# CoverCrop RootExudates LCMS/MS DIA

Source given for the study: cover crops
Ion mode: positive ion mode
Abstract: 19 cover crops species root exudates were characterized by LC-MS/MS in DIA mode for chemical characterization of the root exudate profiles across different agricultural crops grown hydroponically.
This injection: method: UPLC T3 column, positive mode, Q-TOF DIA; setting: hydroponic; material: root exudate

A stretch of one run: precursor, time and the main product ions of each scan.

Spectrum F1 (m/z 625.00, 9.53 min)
Very strong, over 50%	533.365
Strong, 15 to 50%	534.369
Medium, 4 to 15%	577.392 489.339 133.086 549.339
Weak, up to 4%	578.395 535.371 371.227 511.384

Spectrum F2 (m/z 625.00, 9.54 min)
Very strong, over 50%	533.365
Strong, 15 to 50%	577.392 534.370
Medium, 4 to 15%	578.395 489.339 133.086 549.339
Weak, up to 4%	89.060

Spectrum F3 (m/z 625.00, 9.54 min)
Very strong, over 50%	533.366
Strong, 15 to 50%	577.392 534.369
Medium, 4 to 15%	578.395 133.086 489.340
Weak, up to 4%	549.339 535.375 89.060

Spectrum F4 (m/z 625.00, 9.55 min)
Very strong, over 50%	533.366 577.392
Strong, 15 to 50%	578.398 534.369
Medium, 4 to 15%	133.086 593.366 89.060 177.112 549.339 489.339

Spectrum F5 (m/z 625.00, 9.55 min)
Very strong, over 50%	577.392
Strong, 15 to 50%	533.366 578.396
Medium, 4 to 15%	534.369 133.086 593.365 621.418 89.060
Weak, up to 4%	572.437 555.410

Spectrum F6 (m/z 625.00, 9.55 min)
Very strong, over 50%	577.392
Strong, 15 to 50%	578.395 533.365
Medium, 4 to 15%	621.418 133.086 593.366 534.368
Weak, up to 4%	572.437 555.410 89.060

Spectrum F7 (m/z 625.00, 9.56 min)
Very strong, over 50%	577.392
Strong, 15 to 50%	578.396 621.417
Medium, 4 to 15%	533.365 133.086 593.365 622.421
Weak, up to 4%	572.436 534.367 555.410

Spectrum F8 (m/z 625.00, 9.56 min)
Very strong, over 50%	577.392
Strong, 15 to 50%	621.418 578.395
Medium, 4 to 15%	622.422 533.366 133.086 593.366 579.402
Weak, up to 4%	572.437 555.410

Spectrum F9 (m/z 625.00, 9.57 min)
Very strong, over 50%	577.392 621.418
Strong, 15 to 50%	578.396 622.422
Medium, 4 to 15%	133.086 533.366 593.365
Weak, up to 4%	579.400 623.424 89.060

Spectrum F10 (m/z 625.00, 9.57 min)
Very strong, over 50%	621.419 577.392
Strong, 15 to 50%	578.395 622.423
Medium, 4 to 15%	133.086 616.463 405.261 593.366 579.398 533.366

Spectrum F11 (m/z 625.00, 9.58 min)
Very strong, over 50%	621.418
Strong, 15 to 50%	577.391 622.422
Medium, 4 to 15%	578.394 133.086 616.462 311.294 623.423 405.260 599.436

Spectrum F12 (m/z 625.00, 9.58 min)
Very strong, over 50%	621.418
Strong, 15 to 50%	622.421 577.391
Medium, 4 to 15%	311.294 578.395 133.086 616.463 623.424
Weak, up to 4%	599.437 405.261

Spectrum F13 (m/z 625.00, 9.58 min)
Very strong, over 50%	621.418
Strong, 15 to 50%	622.421
Medium, 4 to 15%	577.392 311.295 133.086 616.463 623.424
Weak, up to 4%	578.395 599.437 89.060

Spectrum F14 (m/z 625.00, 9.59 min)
Very strong, over 50%	621.418
Strong, 15 to 50%	622.422
Medium, 4 to 15%	311.295 577.392 133.086 427.209 616.463 623.426
Weak, up to 4%	177.112 599.436

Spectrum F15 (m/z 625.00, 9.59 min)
Very strong, over 50%	621.419
Strong, 15 to 50%	622.422
Medium, 4 to 15%	427.209 311.295 133.086 577.393 616.464 623.422
Weak, up to 4%	177.112 89.060

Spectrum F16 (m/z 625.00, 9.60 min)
Very strong, over 50%	621.418
Strong, 15 to 50%	622.422 427.209 133.086
Medium, 4 to 15%	311.295 177.112 428.213 623.424 577.392 89.060

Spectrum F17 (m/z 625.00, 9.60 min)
Very strong, over 50%	621.418 427.209
Strong, 15 to 50%	622.422 133.086 421.232
Medium, 4 to 15%	428.213 177.112 89.060 311.295 623.424

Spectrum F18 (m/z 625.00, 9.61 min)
Very strong, over 50%	427.209 621.418
Strong, 15 to 50%	133.086 421.233 622.421 428.212 177.112 89.060
Medium, 4 to 15%	449.287 415.210

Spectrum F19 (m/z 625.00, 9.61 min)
Very strong, over 50%	427.209 621.418
Strong, 15 to 50%	421.232 133.086 428.212 449.288 177.112 622.421 89.060
Medium, 4 to 15%	415.210

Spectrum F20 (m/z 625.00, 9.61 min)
Very strong, over 50%	427.209
Strong, 15 to 50%	421.233 133.086 621.418 449.287 428.213 177.112 415.209 89.060
Medium, 4 to 15%	515.262

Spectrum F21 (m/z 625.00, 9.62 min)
Very strong, over 50%	427.210 421.233
Strong, 15 to 50%	133.086 449.288 415.210 428.213 177.112 621.419 89.060 515.262

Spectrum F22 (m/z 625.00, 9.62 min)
Very strong, over 50%	427.209 421.232
Strong, 15 to 50%	133.086 449.288 415.210 428.213 177.112 89.060 515.261
Medium, 4 to 15%	621.419

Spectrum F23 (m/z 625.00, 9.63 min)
Very strong, over 50%	427.209
Strong, 15 to 50%	133.086 449.288 421.233 415.209 177.112 428.213 89.060 388.243 515.262

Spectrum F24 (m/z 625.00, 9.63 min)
Very strong, over 50%	427.209
Strong, 15 to 50%	133.086 449.287 415.210 421.232 177.112 428.213 89.060 388.244 613.340

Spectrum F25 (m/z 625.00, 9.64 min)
Very strong, over 50%	427.210
Strong, 15 to 50%	133.087 415.210 428.213 360.363 410.257 177.112 388.243 449.288 493.313

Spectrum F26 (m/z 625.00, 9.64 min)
Very strong, over 50%	427.209
Strong, 15 to 50%	360.363 133.086 493.314 410.256 428.213 177.112 388.243 415.209
Medium, 4 to 15%	89.060

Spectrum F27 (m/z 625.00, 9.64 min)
Very strong, over 50%	427.209
Strong, 15 to 50%	360.363 493.314 410.256 428.213 133.086
Medium, 4 to 15%	268.300 177.112 89.060 361.366

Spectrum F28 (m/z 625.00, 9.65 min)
Very strong, over 50%	427.209
Strong, 15 to 50%	360.362 493.313 410.255 428.213 133.086 432.269
Medium, 4 to 15%	268.300 410.757 232.113

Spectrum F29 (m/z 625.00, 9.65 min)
Very strong, over 50%	427.209
Strong, 15 to 50%	360.363 493.314 410.256 432.269 428.213 133.086
Medium, 4 to 15%	232.113 410.757 268.300

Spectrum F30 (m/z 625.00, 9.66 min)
Very strong, over 50%	427.209
Strong, 15 to 50%	432.268 493.313 360.362 410.256 428.212 133.086 432.770
Medium, 4 to 15%	232.112 410.757

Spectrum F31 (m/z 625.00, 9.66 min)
Very strong, over 50%	427.209 432.269
Strong, 15 to 50%	493.313 410.256 360.363 454.281 428.213 432.770 133.086 537.339

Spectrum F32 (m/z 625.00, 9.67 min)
Very strong, over 50%	427.209 432.269
Strong, 15 to 50%	454.282 537.340 493.314 432.770 410.256 428.213 133.087 454.784

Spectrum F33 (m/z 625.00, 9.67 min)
Very strong, over 50%	427.209 454.282 432.269 537.340
Strong, 15 to 50%	515.262 454.784 432.770 133.086 476.295 539.282

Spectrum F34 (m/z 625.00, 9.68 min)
Very strong, over 50%	454.282 537.339 432.269 427.209
Strong, 15 to 50%	515.261 454.784 476.295 432.770 133.086 539.282

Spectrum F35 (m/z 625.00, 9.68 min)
Very strong, over 50%	454.282 537.339 476.295 515.261
Strong, 15 to 50%	427.209 432.269 454.784 476.797 133.086 539.282

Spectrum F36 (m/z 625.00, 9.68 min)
Very strong, over 50%	454.282 476.295 537.339 515.261 312.363
Strong, 15 to 50%	427.209 454.784 476.797 498.308 432.269

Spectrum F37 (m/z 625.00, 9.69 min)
Very strong, over 50%	476.295 312.363 454.282 537.340 427.209
Strong, 15 to 50%	476.797 498.308 515.262 581.366 454.784

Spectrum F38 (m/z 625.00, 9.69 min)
Very strong, over 50%	312.363 476.295 498.308 581.366 427.209
Strong, 15 to 50%	454.282 476.797 383.204 515.262 498.810

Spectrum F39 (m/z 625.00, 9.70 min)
Very strong, over 50%	312.362 476.295 498.308 383.204 581.365 427.209
Strong, 15 to 50%	476.797 498.809 520.321 515.261

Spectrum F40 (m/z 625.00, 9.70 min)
Very strong, over 50%	383.204 312.363 498.308 581.365 427.209 476.295
Strong, 15 to 50%	520.321 498.810 476.797 515.261

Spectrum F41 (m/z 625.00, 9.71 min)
Very strong, over 50%	383.204
Strong, 15 to 50%	312.363 498.308 520.321 427.209 581.365 476.295 384.208 498.810 520.822

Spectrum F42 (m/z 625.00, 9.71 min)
Very strong, over 50%	383.204
Strong, 15 to 50%	520.321 312.363 384.207 498.308 427.209 581.365
Medium, 4 to 15%	520.823 542.334 327.142

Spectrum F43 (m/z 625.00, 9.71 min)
Very strong, over 50%	383.204
Strong, 15 to 50%	520.321
Medium, 4 to 15%	384.209 312.362 327.141 542.333 498.308 427.209 520.823 581.365

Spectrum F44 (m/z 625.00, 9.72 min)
Very strong, over 50%	383.203
Medium, 4 to 15%	384.206 327.142 520.321 542.334 312.363 520.823 427.209 542.836 498.308

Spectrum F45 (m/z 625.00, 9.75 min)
Very strong, over 50%	383.204
Strong, 15 to 50%	384.207
Medium, 4 to 15%	228.232 327.141
Weak, up to 4%	608.373 586.360

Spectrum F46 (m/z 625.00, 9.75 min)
Very strong, over 50%	383.203
Strong, 15 to 50%	228.233 384.206
Medium, 4 to 15%	327.142 608.372
Weak, up to 4%	586.360

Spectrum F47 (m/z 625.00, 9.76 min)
Very strong, over 50%	383.204 228.233
Strong, 15 to 50%	384.207
Medium, 4 to 15%	608.373 229.236 327.141 608.875 586.360 539.283 133.086

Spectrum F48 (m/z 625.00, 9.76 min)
Very strong, over 50%	383.204 228.232
Strong, 15 to 50%	384.207 608.373
Medium, 4 to 15%	229.236 608.875 515.260 133.086 586.359 539.282

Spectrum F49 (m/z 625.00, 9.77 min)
Very strong, over 50%	228.232 383.204
Strong, 15 to 50%	229.236 608.372
Medium, 4 to 15%	515.261 384.207 133.086 539.282 623.304 608.875

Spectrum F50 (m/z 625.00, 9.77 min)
Very strong, over 50%	228.232
Strong, 15 to 50%	383.203 515.261 229.236
Medium, 4 to 15%	133.086 399.178 608.372 539.282 623.303 427.209

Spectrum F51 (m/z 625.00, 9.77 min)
Very strong, over 50%	228.232
Strong, 15 to 50%	515.261 383.204 399.179 133.086 623.303 539.282 427.209 601.298
Medium, 4 to 15%	371.163

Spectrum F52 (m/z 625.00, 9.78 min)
Very strong, over 50%	228.233 515.261 399.178
Strong, 15 to 50%	623.304 434.255 383.203 133.086 427.209 601.298 539.282

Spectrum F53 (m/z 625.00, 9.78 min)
Very strong, over 50%	515.261 434.255 399.179 228.233
Strong, 15 to 50%	623.303 456.269 601.298 133.086 427.209 539.283

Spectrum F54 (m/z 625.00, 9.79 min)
Very strong, over 50%	515.261 434.256
Strong, 15 to 50%	623.304 399.178 456.268 371.163 539.282 427.209 516.267 133.087

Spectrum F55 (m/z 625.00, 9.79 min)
Very strong, over 50%	515.261 456.269
Strong, 15 to 50%	434.255 623.303 399.179 371.163 516.266 539.282 478.280 456.771

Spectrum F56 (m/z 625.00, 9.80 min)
Very strong, over 50%	515.262 456.268
Strong, 15 to 50%	623.304 434.255 478.282 399.179 456.770 371.162 516.265 539.282

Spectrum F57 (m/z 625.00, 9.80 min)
Very strong, over 50%	515.261 456.269
Strong, 15 to 50%	478.281 623.303 399.180 371.163 456.770 478.784 434.255 516.266

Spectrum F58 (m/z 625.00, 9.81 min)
Very strong, over 50%	515.261 478.282 456.269
Strong, 15 to 50%	623.304 371.163 500.295 478.783 516.266 201.047 456.771

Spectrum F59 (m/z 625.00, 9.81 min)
Very strong, over 50%	515.262 478.281
Strong, 15 to 50%	500.294 456.269 623.303 371.163 478.784 516.266 427.210 601.300

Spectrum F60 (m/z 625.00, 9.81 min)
Very strong, over 50%	515.261 478.281
Strong, 15 to 50%	500.294 623.304 371.163 516.265 456.269 478.783 500.797 201.047

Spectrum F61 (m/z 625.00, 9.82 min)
Very strong, over 50%	515.261
Strong, 15 to 50%	500.294 478.281 623.303 411.094 371.163 516.265 522.307 427.209 279.093

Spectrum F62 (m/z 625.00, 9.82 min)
Very strong, over 50%	515.261
Strong, 15 to 50%	411.094 500.295 516.265 522.307 371.163 623.303 478.281 427.209 279.094

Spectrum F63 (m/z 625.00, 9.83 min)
Very strong, over 50%	515.262
Strong, 15 to 50%	411.093 516.266 371.163 522.308 500.296 623.304 427.209 544.323
Medium, 4 to 15%	201.047

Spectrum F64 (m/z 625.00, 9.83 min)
Very strong, over 50%	515.261
Strong, 15 to 50%	411.093 516.265 371.162 279.094 201.046 427.209 522.308 544.321
Medium, 4 to 15%	623.305

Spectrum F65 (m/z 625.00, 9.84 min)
Very strong, over 50%	515.261
Strong, 15 to 50%	411.093 516.264 371.163 201.047 279.094 172.170 427.209 412.094
Medium, 4 to 15%	544.322

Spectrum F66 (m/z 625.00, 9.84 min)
Very strong, over 50%	515.261 411.093
Strong, 15 to 50%	172.170 516.265 371.162 201.046 279.094 412.094 427.209
Medium, 4 to 15%	497.271

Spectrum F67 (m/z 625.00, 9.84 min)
Very strong, over 50%	515.261 411.093
Strong, 15 to 50%	172.170 371.163 201.047 516.265 279.094 412.095 427.210 497.272

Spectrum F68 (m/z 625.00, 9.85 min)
Very strong, over 50%	515.262 172.169 411.094
Strong, 15 to 50%	371.163 201.047 279.093 254.248 516.264 497.273 427.209

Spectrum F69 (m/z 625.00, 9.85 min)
Very strong, over 50%	515.261 172.169 411.094
Strong, 15 to 50%	371.162 279.094 201.047 254.248 469.353 319.224 497.274

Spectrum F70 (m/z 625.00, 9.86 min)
Very strong, over 50%	515.261 172.170 411.094
Strong, 15 to 50%	371.162 279.094 201.047 254.248 319.224 469.353 497.273

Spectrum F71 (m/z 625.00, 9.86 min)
Very strong, over 50%	515.261 172.169 371.163
Strong, 15 to 50%	201.047 411.093 279.095 319.222 516.265 623.306 497.273

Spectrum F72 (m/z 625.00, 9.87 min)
Very strong, over 50%	515.262 371.162
Strong, 15 to 50%	172.169 201.046 279.094 411.094 589.314 319.223 623.307 516.265

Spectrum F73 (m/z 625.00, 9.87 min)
Very strong, over 50%	515.261 371.163
Strong, 15 to 50%	279.094 201.046 319.224 589.314 475.304 355.245 623.305 453.292

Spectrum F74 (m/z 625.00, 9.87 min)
Very strong, over 50%	515.261 371.164 201.047
Strong, 15 to 50%	279.094 355.245 319.224 453.292 475.305 589.316 429.285

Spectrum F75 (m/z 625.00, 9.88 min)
Very strong, over 50%	371.162 515.262 279.093 201.046
Strong, 15 to 50%	429.283 355.245 319.223 475.306 453.293 501.261

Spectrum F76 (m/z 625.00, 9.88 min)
Very strong, over 50%	371.163 515.262 201.046 279.094
Strong, 15 to 50%	429.282 319.223 475.305 355.245 453.291 497.320

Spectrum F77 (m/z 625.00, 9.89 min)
Very strong, over 50%	371.162 201.046 279.093 429.282
Strong, 15 to 50%	515.263 475.304 453.293 319.224 497.317 355.244

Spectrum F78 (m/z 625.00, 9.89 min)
Very strong, over 50%	371.163 201.047 279.094 475.305 453.292
Strong, 15 to 50%	429.285 319.224 497.320 84.960 519.333

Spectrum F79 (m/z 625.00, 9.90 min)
Very strong, over 50%	371.162 201.047 279.094 475.306 319.224 453.293
Strong, 15 to 50%	545.290 519.332 327.250 497.319

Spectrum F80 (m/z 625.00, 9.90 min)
Very strong, over 50%	371.163 279.094 475.305 201.047 453.292 319.224 327.251 497.319
Strong, 15 to 50%	545.291 409.266

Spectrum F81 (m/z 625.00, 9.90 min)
Very strong, over 50%	371.163 327.251 475.305 201.047 319.224 279.094 545.290 497.317 399.271 453.292

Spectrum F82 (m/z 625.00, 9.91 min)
Very strong, over 50%	327.251 399.271 279.093
Strong, 15 to 50%	371.163 201.046 319.223 475.304 589.312 497.317 409.265

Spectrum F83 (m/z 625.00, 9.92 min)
Very strong, over 50%	327.251
Strong, 15 to 50%	399.272 589.315 371.162 319.224 497.318 409.265 519.330 603.408 279.095

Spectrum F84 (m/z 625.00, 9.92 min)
Very strong, over 50%	327.250
Strong, 15 to 50%	399.271 589.313 319.223 371.162 409.266 279.094 201.047 324.326 603.408

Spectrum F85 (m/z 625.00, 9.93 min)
Very strong, over 50%	327.251
Strong, 15 to 50%	589.316 399.272 324.326 319.224 371.163 409.266 603.406 279.094 201.047

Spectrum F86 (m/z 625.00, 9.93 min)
Very strong, over 50%	327.251
Strong, 15 to 50%	589.315 324.326 319.224 371.163 603.407 399.271 409.266 201.046 279.094

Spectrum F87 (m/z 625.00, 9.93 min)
Very strong, over 50%	327.251 324.326
Strong, 15 to 50%	589.315 319.224 409.267 371.163 105.070 603.408 504.269 201.047

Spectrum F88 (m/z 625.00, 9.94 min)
Very strong, over 50%	327.251 105.070 504.269 526.282 371.163 319.224 324.326 603.407 409.267
Strong, 15 to 50%	482.255

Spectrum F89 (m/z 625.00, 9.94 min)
Very strong, over 50%	105.070 526.282 504.269 327.251 548.295 371.163 319.224 482.256 603.407 409.266

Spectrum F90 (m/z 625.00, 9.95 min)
Very strong, over 50%	526.282 105.070 548.295 504.269 570.308 443.297 371.163 548.797 526.783
Strong, 15 to 50%	409.266

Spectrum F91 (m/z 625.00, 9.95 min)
Very strong, over 50%	105.070 526.281 548.294 570.308 371.163 443.298 548.796 504.268 526.783 592.320

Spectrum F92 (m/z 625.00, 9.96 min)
Very strong, over 50%	548.294 570.308 105.070 526.282 592.321 371.163 371.276 548.796 570.809 443.297

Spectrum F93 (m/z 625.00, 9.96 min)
Very strong, over 50%	570.308 548.295 105.070 371.276 592.321 371.163 526.282 614.334 570.810 548.797

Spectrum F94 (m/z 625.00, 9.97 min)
Very strong, over 50%	371.276 570.308 592.322 105.070 371.162 614.334 548.295 570.809 592.823
Strong, 15 to 50%	614.836

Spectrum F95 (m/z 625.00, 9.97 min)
Very strong, over 50%	371.276 371.163 105.070 570.308 592.321 614.334
Strong, 15 to 50%	548.295 592.822 614.836 570.809

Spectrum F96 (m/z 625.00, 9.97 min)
Very strong, over 50%	371.276 371.163 105.070
Strong, 15 to 50%	614.333 592.321 570.308 324.326 614.836 592.822 548.295

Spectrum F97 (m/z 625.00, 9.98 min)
Very strong, over 50%	371.276 371.163 105.070
Strong, 15 to 50%	324.326 614.334 592.321 570.308 133.086 339.158 487.324

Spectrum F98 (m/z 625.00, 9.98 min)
Very strong, over 50%	371.276 371.162 105.070 324.326
Strong, 15 to 50%	526.281 614.334 548.294 504.268 570.308 592.320

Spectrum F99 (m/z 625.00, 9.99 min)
Very strong, over 50%	371.162 105.070 371.276 324.326 526.281 504.268 548.294
Strong, 15 to 50%	570.307 526.783 592.321

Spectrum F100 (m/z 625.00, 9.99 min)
Very strong, over 50%	105.070 371.163 526.282 548.295 504.269 570.308 324.326
Strong, 15 to 50%	526.784 548.796 592.321
